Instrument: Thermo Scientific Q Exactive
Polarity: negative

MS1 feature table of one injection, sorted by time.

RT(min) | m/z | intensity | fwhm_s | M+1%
5.86 | 880.548 | 7.7e4 | 3 | -
5.87 | 550.618 | 3.2e5 | 10 | -
5.88 | 82.002 | 1.9e5 | 10 | -
5.88 | 691.187 | 1.8e5 | 10 | -
5.88 | 839.546 | 1.7e5 | 5 | -
5.88 | 374.006 | 8.3e4 | 3 | -
5.88 | 714.426 | 7.7e4 | 8 | -
5.89 | 850.524 | 2.7e5 | 6 | -
5.89 | 636.043 | 2.3e5 | 7 | -
5.89 | 124.002 | 2.2e5 | 9 | -
5.89 | 633.549 | 1.5e5 | 4 | -
5.89 | 701.022 | 1.5e5 | 10 | -
5.89 | 715.655 | 8.5e4 | 5 | -
5.89 | 526.987 | 7.7e4 | 7 | -
5.90 | 280.978 | 2.7e5 | 2 | -
5.90 | 551.450 | 2.5e5 | 6 | -
5.90 | 140.856 | 2.4e5 | 11 | -
5.90 | 197.043 | 1.4e5 | 6 | -
5.91 | 932.527 | 2.8e5 | 5 | -
5.91 | 97.026 | 8.0e4 | 8 | -
5.91 | 223.916 | 6.7e4 | 8 | -
5.91 | 292.003 | 6.1e4 | 8 | -
5.91 | 686.519 | 2.4e5 | 10 | -
5.91 | 627.018 | 1.7e5 | 7 | -
5.91 | 256.236 | 1.6e5 | 4 | -
5.92 | 141.179 | 6.1e4 | 4 | -
5.93 | 346.019 | 3.1e5 | 10 | -
5.93 | 428.022 | 2.2e5 | 10 | -
5.93 | 553.011 | 2.1e5 | 5 | -
5.93 | 140.987 | 1.7e5 | 11 | -
5.93 | 143.071 | 1.7e5 | 6 | -
5.93 | 305.078 | 5.7e4 | 4 | -
5.94 | 645.517 | 2.5e5 | 2 | -
5.94 | 155.032 | 1.4e5 | 7 | -
5.94 | 140.749 | 6.9e4 | 3 | -
5.95 | 862.002 | 2.3e5 | 4 | -
5.95 | 657.999 | 1.8e5 | 11 | -
5.95 | 125.993 | 1.5e5 | 6 | -
5.95 | 728.020 | 7.6e4 | 6 | -
5.95 | 529.037 | 6.5e4 | 3 | -
5.96 | 365.031 | 2.3e5 | 9 | -
5.96 | 82.003 | 2.2e5 | 4 | -
5.96 | 141.195 | 1.8e5 | 4 | -
5.96 | 510.025 | 1.6e5 | 7 | -
5.96 | 140.009 | 1.4e5 | 7 | -
5.96 | 141.235 | 1.2e5 | 3 | -
5.96 | 862.505 | 6.4e4 | 9 | -
5.97 | 610.069 | 2.1e5 | 10 | -
5.97 | 157.123 | 1.6e5 | 3 | -
5.98 | 697.998 | 3.2e5 | 8 | 44
5.98 | 973.025 | 1.8e5 | 3 | -
5.98 | 904.008 | 1.7e5 | 15 | -
5.98 | 575.997 | 1.4e5 | 4 | -
5.98 | 692.072 | 1.4e5 | 8 | -
5.98 | 657.498 | 1.2e5 | 3 | -
5.98 | 554.006 | 1.2e5 | 4 | -
5.98 | 774.075 | 1.2e5 | 3 | -
5.98 | 493.993 | 1.2e5 | 6 | -
5.98 | 551.442 | 1.1e5 | 3 | -
5.99 | 591.024 | 3.0e5 | 7 | -
5.99 | 780.000 | 2.9e5 | 2 | -
5.99 | 463.012 | 2.8e5 | 15 | -
5.99 | 469.352 | 2.3e5 | 4 | -
5.99 | 141.178 | 2.0e5 | 8 | -
5.99 | 140.968 | 1.8e5 | 3 | -
5.99 | 141.048 | 1.7e5 | 8 | -
5.99 | 157.012 | 1.5e5 | 8 | -
5.99 | 731.012 | 1.4e5 | 5 | -
5.99 | 447.066 | 1.2e5 | 12 | -
5.99 | 411.991 | 6.4e4 | 10 | -
5.99 | 113.993 | 6.3e4 | 7 | -
5.99 | 844.963 | 5.5e4 | 8 | -
6.00 | 140.009 | 1.5e5 | 6 | -
6.00 | 668.977 | 1.3e5 | 6 | -
6.00 | 780.502 | 1.2e5 | 7 | -
6.00 | 709.978 | 1.1e5 | 7 | -
6.00 | 519.347 | 1.0e5 | 5 | -
6.00 | 125.993 | 9.6e4 | 4 | -
6.00 | 220.991 | 5.4e4 | 6 | -
6.01 | 137.991 | 1.6e5 | 21 | -
6.01 | 468.706 | 1.5e5 | 6 | -
6.01 | 944.003 | 1.0e5 | 6 | -
6.02 | 283.060 | 9.9e4 | 4 | -
6.02 | 300.010 | 5.2e4 | 11 | -
6.03 | 615.994 | 2.3e5 | 8 | 60
6.03 | 575.494 | 4.9e4 | 3 | -
6.04 | 245.043 | 2.8e5 | 9 | -
6.04 | 533.992 | 1.5e5 | 5 | -
6.04 | 750.979 | 9.8e4 | 3 | -
6.04 | 586.974 | 8.9e4 | 3 | -
6.04 | 709.021 | 7.4e4 | 9 | -
6.05 | 283.028 | 3.0e5 | 27 | -
6.05 | 459.327 | 2.6e5 | 13 | -
6.05 | 199.009 | 1.1e5 | 7 | -
6.05 | 926.966 | 9.2e4 | 6 | -
6.05 | 956.487 | 3.8e4 | 5 | -
6.05 | 88.040 | 3.6e4 | 3 | -
6.05 | 82.003 | 1.3e5 | 5 | -
6.05 | 352.213 | 1.2e5 | 7 | -
6.05 | 614.986 | 7.8e4 | 7 | -
6.05 | 131.091 | 6.1e4 | 41 | -
6.05 | 382.012 | 4.0e4 | 4 | -
6.06 | 180.957 | 1.0e5 | 7 | -
6.06 | 627.975 | 8.0e4 | 7 | -
6.06 | 791.980 | 7.8e4 | 8 | -
6.06 | 150.056 | 7.7e4 | 9 | -
6.06 | 97.029 | 6.4e4 | 8 | -
6.07 | 417.322 | 2.0e5 | 83 | -
6.07 | 328.984 | 1.8e5 | 24 | -
6.07 | 246.981 | 1.8e5 | 80 | -
6.07 | 122.022 | 1.1e5 | 5 | -
6.07 | 171.027 | 9.8e4 | 6 | -
6.07 | 594.989 | 8.0e4 | 6 | -
6.07 | 180.041 | 7.1e4 | 6 | -
6.07 | 762.960 | 6.7e4 | 9 | -
6.07 | 361.223 | 4.2e4 | 4 | -
6.07 | 200.144 | 2.7e4 | 5 | -
6.08 | 265.075 | 3.2e5 | 7 | -
6.08 | 201.057 | 2.7e5 | 15 | -
6.08 | 135.045 | 9.4e4 | 5 | -
6.08 | 529.069 | 6.8e4 | 4 | -
6.08 | 529.037 | 3.1e4 | 5 | -
6.08 | 549.327 | 3.1e4 | 3 | -
6.09 | 120.017 | 1.4e5 | 6 | -
6.09 | 238.031 | 1.2e5 | 5 | -
6.09 | 321.155 | 1.1e5 | 5 | -
6.09 | 95.050 | 9.6e4 | 6 | -
6.09 | 165.028 | 8.2e4 | 5 | -
6.09 | 365.063 | 6.6e4 | 2 | -
6.09 | 503.285 | 5.0e4 | 5 | -
6.09 | 211.059 | 4.6e4 | 7 | -
6.10 | 307.998 | 2.5e5 | 7 | -
6.10 | 402.037 | 2.0e5 | 5 | -
6.10 | 320.034 | 1.8e5 | 5 | -
6.10 | 130.061 | 1.7e5 | 65 | -
6.10 | 403.234 | 8.9e4 | 5 | -
6.10 | 395.192 | 8.5e4 | 3 | -
6.10 | 197.049 | 6.3e4 | 6 | -
6.10 | 124.052 | 6.3e4 | 42 | -
6.10 | 333.192 | 5.8e4 | 3 | -
6.10 | 235.121 | 5.6e4 | 4 | -
6.10 | 479.249 | 5.2e4 | 3 | -
6.10 | 401.218 | 5.0e4 | 4 | -
6.10 | 316.979 | 4.5e4 | 10 | -
6.10 | 113.993 | 4.5e4 | 5 | -
6.11 | 225.994 | 3.1e5 | 7 | -
6.11 | 259.091 | 2.2e5 | 2 | -
6.11 | 99.045 | 1.7e5 | 7 | -
6.11 | 472.003 | 1.6e5 | 7 | -
6.11 | 419.229 | 1.5e5 | 6 | -
6.11 | 484.040 | 1.0e5 | 3 | -
6.11 | 163.024 | 1.0e5 | 7 | -
6.11 | 111.045 | 1.0e5 | 6 | -
6.11 | 453.234 | 9.8e4 | 3 | -
6.11 | 137.061 | 9.6e4 | 7 | -
6.11 | 299.150 | 9.4e4 | 3 | -
6.11 | 346.260 | 8.3e4 | 4 | -
6.11 | 393.213 | 8.2e4 | 4 | -
6.11 | 433.244 | 7.6e4 | 5 | -
6.11 | 475.255 | 6.0e4 | 4 | -
6.11 | 357.192 | 5.6e4 | 5 | -
6.11 | 519.317 | 5.3e4 | 5 | -
6.11 | 139.077 | 5.1e4 | 7 | -
6.11 | 403.264 | 4.8e4 | 4 | -
6.11 | 221.155 | 4.8e4 | 5 | -
6.11 | 407.192 | 4.7e4 | 3 | -
6.11 | 303.145 | 4.3e4 | 3 | -
6.12 | 94.981 | 2.8e5 | 12 | -
6.12 | 311.169 | 2.4e5 | 7 | 16
6.12 | 379.197 | 2.3e5 | 7 | -
6.12 | 97.066 | 2.2e5 | 6 | -
6.12 | 363.203 | 2.2e5 | 8 | -
6.12 | 87.009 | 2.1e5 | 12 | -
6.12 | 437.239 | 1.8e5 | 6 | -
6.12 | 305.160 | 1.7e5 | 6 | -
6.12 | 259.118 | 1.6e5 | 5 | -
6.12 | 333.155 | 1.5e5 | 6 | -
6.12 | 421.244 | 1.4e5 | 6 | -
6.12 | 164.039 | 1.3e5 | 13 | -
6.12 | 317.160 | 1.3e5 | 6 | -
6.12 | 361.187 | 1.3e5 | 7 | -
6.12 | 375.202 | 1.2e5 | 5 | -
6.12 | 391.197 | 1.1e5 | 4 | -
6.12 | 241.108 | 1.1e5 | 5 | -
6.12 | 477.270 | 1.0e5 | 6 | -
6.12 | 460.330 | 9.7e4 | 9 | -
6.12 | 168.066 | 9.6e4 | 6 | -
6.12 | 277.129 | 9.1e4 | 5 | -
6.12 | 495.281 | 9.1e4 | 5 | -
6.12 | 449.239 | 8.8e4 | 6 | -
6.12 | 493.265 | 8.5e4 | 5 | -
6.12 | 335.171 | 8.2e4 | 6 | -
6.12 | 153.092 | 8.0e4 | 4 | -
6.12 | 405.213 | 8.0e4 | 7 | -
6.12 | 303.181 | 8.0e4 | 2 | -
6.12 | 301.166 | 7.8e4 | 5 | -
6.12 | 275.150 | 7.8e4 | 5 | -
6.12 | 347.171 | 7.8e4 | 5 | -
6.12 | 535.312 | 7.8e4 | 4 | -
6.12 | 273.134 | 7.6e4 | 3 | -
